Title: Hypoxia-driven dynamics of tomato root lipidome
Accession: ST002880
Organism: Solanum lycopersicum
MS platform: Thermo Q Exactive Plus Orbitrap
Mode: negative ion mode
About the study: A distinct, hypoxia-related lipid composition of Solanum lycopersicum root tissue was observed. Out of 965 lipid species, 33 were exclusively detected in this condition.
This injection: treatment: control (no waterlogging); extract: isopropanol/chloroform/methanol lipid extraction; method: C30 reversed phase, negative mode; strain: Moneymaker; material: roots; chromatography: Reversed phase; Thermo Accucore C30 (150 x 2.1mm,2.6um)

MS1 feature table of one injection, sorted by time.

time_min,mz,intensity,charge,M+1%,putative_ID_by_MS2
0.99,159.065,6.4e5,-,-,
1.01,121.028,1.0e7,1,8,
1.01,163.033,6.8e6,1,9,
1.01,201.113,3.9e6,1,12,
1.01,187.097,3.2e6,1,9,
1.01,131.060,2.1e6,1,12,
1.01,211.097,2.1e6,1,14,
1.01,115.020,1.7e6,-,-,
1.01,144.044,1.6e6,-,-,
1.01,131.070,1.6e6,-,-,
1.01,325.059,1.3e6,-,-,
1.01,205.033,1.1e6,-,-,
1.01,345.128,1.0e6,-,-,
1.01,199.097,9.5e5,-,-,
1.01,225.113,9.4e5,-,-,
1.01,151.039,9.2e5,-,-,
1.01,228.160,8.1e5,-,-,
1.01,161.025,7.7e5,-,-,
1.01,319.112,6.8e5,-,-,
1.04,138.019,7.5e6,1,7,
1.04,198.922,6.7e6,-,-,
1.04,333.128,6.7e6,1,22,
1.04,209.039,5.5e6,1,11,
1.04,200.919,3.6e6,1,14,
1.04,145.086,3.3e6,1,8,
1.04,154.932,2.8e6,-,-,
1.04,250.048,2.6e6,1,11,
1.04,219.060,2.3e6,1,12,
1.04,185.081,2.1e6,-,-,
1.04,156.929,1.7e6,1,17,
1.04,242.176,1.4e6,-,-,
1.04,331.122,9.1e5,-,-,
1.04,171.102,9.1e5,-,-,
1.04,229.144,8.9e5,-,-,
1.04,443.266,7.7e5,-,-,
1.04,110.942,7.5e5,-,-,
1.04,162.024,6.8e5,-,-,
1.04,297.171,6.5e5,-,-,
1.07,315.128,3.8e7,1,16,
1.07,232.044,3.2e7,1,13,
1.07,188.028,1.4e7,1,9,
1.07,150.001,1.2e7,1,8,
1.07,159.102,1.9e6,-,-,
1.07,329.234,1.8e6,1,22,
1.07,160.935,1.4e6,-,-,
1.07,263.086,1.3e6,-,-,
1.07,327.218,1.3e6,1,22,
1.07,227.129,1.3e6,1,17,C12H19O4-
1.07,171.946,9.1e5,-,-,
1.07,215.129,8.5e5,-,-,
1.07,325.202,8.2e5,-,-,
1.07,169.086,6.9e5,-,-,
1.07,100.925,6.5e5,-,-,
1.09,158.975,3.2e7,1,3,
1.09,165.978,2.8e7,1,8,
1.09,329.133,1.5e7,1,19,
1.09,221.082,5.8e6,1,13,
1.09,159.975,3.4e6,1,11,
1.09,152.034,2.4e6,-,-,
1.09,156.980,1.7e6,-,-,
1.09,228.984,1.2e6,-,-,
1.09,443.126,1.2e6,-,-,
1.09,489.116,1.1e6,-,-,
1.09,117.935,9.1e5,-,-,
1.09,249.153,8.9e5,-,-,
1.09,357.128,8.2e5,-,-,
1.09,237.070,8.2e5,-,-,
1.09,241.145,7.9e5,-,-,
1.09,287.150,7.0e5,-,-,
1.12,323.223,7.0e6,1,22,C19H31O4-
1.12,100.932,6.5e6,-,-,
1.12,173.118,3.3e6,1,9,
1.12,116.920,2.9e6,-,-,
1.12,181.973,2.7e6,-,-,
1.12,253.145,2.6e6,1,15,C14H21O4-
1.12,247.091,2.4e6,-,-,
1.12,183.102,2.0e6,1,10,
1.12,166.050,9.4e5,-,-,
1.12,295.155,9.4e5,1,20,
1.12,199.076,9.0e5,-,-,
1.12,277.102,7.7e5,-,-,
1.12,303.145,7.0e5,-,-,
1.12,185.118,6.9e5,-,-,
1.12,261.071,6.8e5,-,-,
1.12,337.203,6.6e5,-,-,
1.14,407.169,4.1e6,1,20,
1.14,193.086,3.0e6,1,10,
1.14,375.175,2.7e6,1,20,
1.14,309.171,2.3e6,1,23,
1.14,223.134,1.3e6,-,-,C13H19O3-
1.14,357.229,9.7e5,-,-,
1.14,321.207,8.9e5,1,21,
1.14,243.160,7.7e5,-,-,
1.17,293.176,8.8e7,1,18,
1.17,267.160,7.8e6,1,18,
1.17,339.218,4.5e6,1,16,C19H31O5-
1.17,187.133,3.9e6,1,12,
1.17,236.105,3.7e6,1,17,
1.17,141.091,3.3e6,1,7,
1.17,587.360,2.8e6,-,-,
1.17,221.154,2.7e6,-,-,
1.17,339.182,2.7e6,1,15,
1.17,261.107,2.2e6,1,10,
1.17,220.146,1.7e6,-,-,
1.17,387.287,1.4e6,-,-,
1.17,309.208,1.4e6,1,25,
1.17,311.223,1.3e6,1,18,C18H31O4-
1.17,395.180,1.3e6,1,29,
1.17,209.118,8.8e5,-,-,
1.17,453.159,7.3e5,1,46,
1.20,265.148,2.1e8,1,13,
1.20,296.032,1.2e7,1,16,
1.20,239.129,6.1e6,1,14,C13H19O4-
1.20,297.153,4.5e6,1,18,
1.20,170.832,1.9e6,-,-,
1.20,341.234,1.5e6,1,27,
1.20,367.192,1.4e6,1,21,
1.20,293.087,1.1e6,-,-,
1.20,277.184,1.1e6,-,-,
1.20,329.161,9.0e5,-,-,
1.20,251.165,8.9e5,1,24,
1.22,116.906,2.3e7,1,1,
1.22,179.107,1.7e7,1,12,
1.22,112.984,1.6e7,-,-,
1.22,397.196,1.4e7,1,27,
1.22,120.900,7.8e6,-,-,
1.22,134.893,1.4e6,-,-,
1.22,168.835,1.3e6,-,-,
1.22,275.123,1.1e6,1,13,
1.22,172.829,1.0e6,-,-,
1.22,399.175,1.0e6,-,-,
1.22,122.897,8.5e5,-,-,
1.22,225.113,8.0e5,-,-,
1.22,664.355,7.1e5,-,-,
1.22,443.201,6.8e5,-,-,
1.22,384.276,6.7e5,-,-,
1.25,511.189,1.1e6,-,-,
1.25,485.248,1.1e6,1,41,
1.25,557.179,6.4e5,-,-,
1.28,113.925,1.2e6,-,-,
1.28,174.955,1.0e6,-,-,
1.33,328.005,2.0e6,1,15,
1.33,440.193,9.7e5,1,22,
1.33,508.180,9.2e5,1,25,
1.36,192.928,2.7e6,-,-,
1.38,311.169,2.5e6,1,19,
1.38,309.174,1.6e6,1,15,
1.49,302.047,7.3e5,1,14,
1.52,116.920,2.9e6,-,-,
1.52,257.049,7.2e5,1,12,
1.57,112.984,1.5e7,-,-,
1.57,100.932,5.6e6,-,-,
1.57,421.227,1.2e6,1,21,
1.60,325.059,1.6e6,1,17,
1.60,353.201,9.2e5,1,19,
1.60,117.918,7.8e5,-,-,
1.68,116.927,1.3e7,-,-,
1.68,193.926,4.4e6,-,-,
1.68,142.928,9.7e5,-,-,
1.70,317.133,7.8e6,1,19,
1.70,113.925,1.4e6,-,-,
1.78,233.154,1.9e6,1,17,
1.81,293.179,2.1e7,1,14,
1.81,116.920,3.3e6,-,-,
1.81,117.918,8.5e5,-,-,
1.81,100.925,6.5e5,-,-,
1.89,112.984,1.5e7,-,-,
1.89,116.927,1.4e7,-,-,
1.89,100.932,7.2e6,-,-,
1.89,113.925,1.5e6,-,-,
1.89,142.928,9.7e5,-,-,
1.89,101.932,8.8e5,-,-,
1.92,443.201,1.2e6,1,28,
1.92,194.924,1.1e6,-,-,
1.92,414.194,1.0e6,1,12,
1.92,117.918,8.3e5,-,-,
1.94,303.154,2.6e6,1,17,
1.94,149.936,1.5e6,-,-,
2.02,112.984,1.7e7,-,-,
2.08,413.191,4.0e6,-,-,
2.08,295.228,1.5e6,1,21,
2.08,173.925,7.2e5,-,-,
2.10,189.920,1.7e6,-,-,
2.24,112.984,1.3e7,-,-,
2.24,564.331,1.3e6,1,30,LPC 18:2; C26H50NO7P [M+HCOO]-
2.26,325.185,1.8e6,1,20,
2.32,117.935,8.0e5,-,-,
2.34,100.932,6.3e6,-,-,
2.34,476.278,1.3e6,1,25,LPE 18:2; C23H44NO7P [M-H]-
2.37,113.925,1.4e6,-,-,
2.40,250.145,1.1e6,1,16,
2.45,317.169,2.5e6,-,-,
2.48,142.928,1.0e6,-,-,
2.53,465.258,2.5e6,1,34,
2.58,100.932,6.6e6,-,-,
2.69,353.212,7.8e6,1,25,C23H29O3-
2.80,469.286,9.9e5,1,40,
2.82,113.925,1.4e6,-,-,
2.82,339.200,1.1e6,1,22,
2.85,112.984,1.3e7,-,-,
